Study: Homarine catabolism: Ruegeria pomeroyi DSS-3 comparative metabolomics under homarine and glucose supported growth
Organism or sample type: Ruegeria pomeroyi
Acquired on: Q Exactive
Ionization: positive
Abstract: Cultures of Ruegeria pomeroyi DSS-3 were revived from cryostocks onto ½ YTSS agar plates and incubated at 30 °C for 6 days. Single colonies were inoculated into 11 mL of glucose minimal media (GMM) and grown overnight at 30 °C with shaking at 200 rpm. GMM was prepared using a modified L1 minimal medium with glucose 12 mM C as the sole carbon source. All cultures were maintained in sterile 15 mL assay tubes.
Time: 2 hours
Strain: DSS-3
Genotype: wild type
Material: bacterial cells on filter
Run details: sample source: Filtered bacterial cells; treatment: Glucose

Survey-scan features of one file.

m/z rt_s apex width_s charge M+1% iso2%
214.090 6 3.9e7 4 1 10 4
231.116 6 2.2e6 3 1 10 4
141.001 6 1.1e6 3 - - -
212.074 6 6.1e5 4 - - -
95.050 6 4.1e5 3 - - -
158.027 7 3.6e6 3 - - -
124.087 7 1.5e6 3 - - -
126.066 7 1.2e6 3 - - -
73.066 7 6.1e5 5 - - -
74.061 7 5.7e5 4 - - -
73.040 7 5.4e5 9 - - -
125.071 7 3.3e5 4 - - -
137.082 7 2.7e5 3 - - -
113.071 7 2.3e5 7 - - -
88.076 8 1.4e6 4 1 5 -
111.092 8 1.2e6 5 1 6 -
113.108 8 3.1e5 5 - - -
136.062 8 2.9e5 13 - - -
97.077 8 2.7e5 8 - - -
100.051 8 2.4e5 6 - - -
72.082 8 2.4e5 51 - - -
70.066 8 1.8e5 43 - - -
168.069 8 1.7e5 5 1 13 -
89.035 8 1.7e5 5 - - -
101.071 9 5.4e5 8 1 4 -
284.197 9 5.3e5 38 1 16 -
87.056 9 5.2e5 11 1 4 -
338.342 9 5.1e5 4 1 25 -
339.264 9 5.0e5 32 - - -
123.056 9 4.0e5 6 1 5 -
194.085 9 3.8e5 34 1 11 -
114.067 9 3.6e5 7 - - -
61.040 9 3.3e5 7 - - -
75.056 9 2.8e5 12 - - -
90.092 9 2.5e5 12 - - -
118.065 10 3.7e5 24 1 10 -
74.097 13 1.4e6 46 - - -
80.050 14 2.0e5 20 1 8 -
94.066 14 1.7e5 29 - - -
104.071 70 1.0e6 80 - - -
92.037 72 1.1e6 67 - - -
712.338 72 2.4e5 13 1 41 -
417.228 73 1.3e6 10 2 35 -
614.447 73 3.8e5 10 1 31 -
300.199 73 2.6e5 7 - - -
640.318 74 8.1e6 12 1 29 8
816.423 74 1.5e6 10 1 43 14
622.307 74 1.2e6 11 1 27 10
616.463 74 7.1e5 12 1 35 -
674.505 74 3.8e5 10 1 41 -
612.323 74 3.1e5 11 1 21 -
60.065 74 2.7e5 164 - - -
572.306 74 2.7e5 12 - - -
178.159 74 2.4e5 127 - - -
557.410 74 2.0e5 11 - - -
732.546 74 1.7e5 7 - - -
558.421 75 1.4e6 13 1 31 -
762.413 75 3.5e5 13 - - -
672.490 75 1.7e5 11 1 36 -
524.271 76 2.0e6 16 1 27 -
596.328 76 1.9e6 12 1 37 7
573.251 76 6.8e5 13 1 34 -
556.297 76 5.2e5 15 1 30 -
568.296 77 1.4e8 14 1 28 6
609.323 77 1.9e6 12 1 31 10
586.271 77 1.2e6 14 1 34 -
556.407 77 6.7e5 13 - - -
441.325 77 3.8e5 18 - - -
390.223 77 3.2e5 13 - - -
484.347 77 2.7e5 10 1 32 -
450.234 77 2.3e5 19 - - -
410.275 77 1.9e5 17 - - -
698.359 77 1.7e5 14 - - -
482.333 77 1.7e5 12 - - -
500.380 78 2.0e6 17 1 28 6
571.305 78 1.6e6 14 - - -
498.364 78 1.1e6 16 1 29 -
464.213 78 1.0e6 18 1 29 -
454.338 78 8.4e5 14 - - -
584.292 78 4.5e5 17 1 35 -
470.333 78 3.4e5 12 1 29 -
480.244 78 3.3e5 17 1 33 -
424.290 78 2.8e5 16 - - -
540.302 78 2.7e5 13 - - -
528.374 78 2.0e5 10 - - -
586.306 79 6.0e5 16 1 34 12
95.025 79 1.9e5 147 - - -
496.347 79 1.8e5 10 - - -
397.299 80 4.7e5 22 - - -
426.305 80 3.7e5 17 - - -
380.264 80 3.5e5 21 1 27 -
497.279 80 2.9e5 15 - - -
394.244 80 2.2e5 18 - - -
432.238 80 1.8e5 19 - - -
452.249 81 2.3e6 17 1 23 -
436.218 81 1.3e6 18 1 19 -
420.223 81 4.8e5 16 1 27 -
438.307 81 2.4e5 18 - - -
366.249 82 5.6e5 15 1 16 -
123.100 82 3.6e5 107 - - -
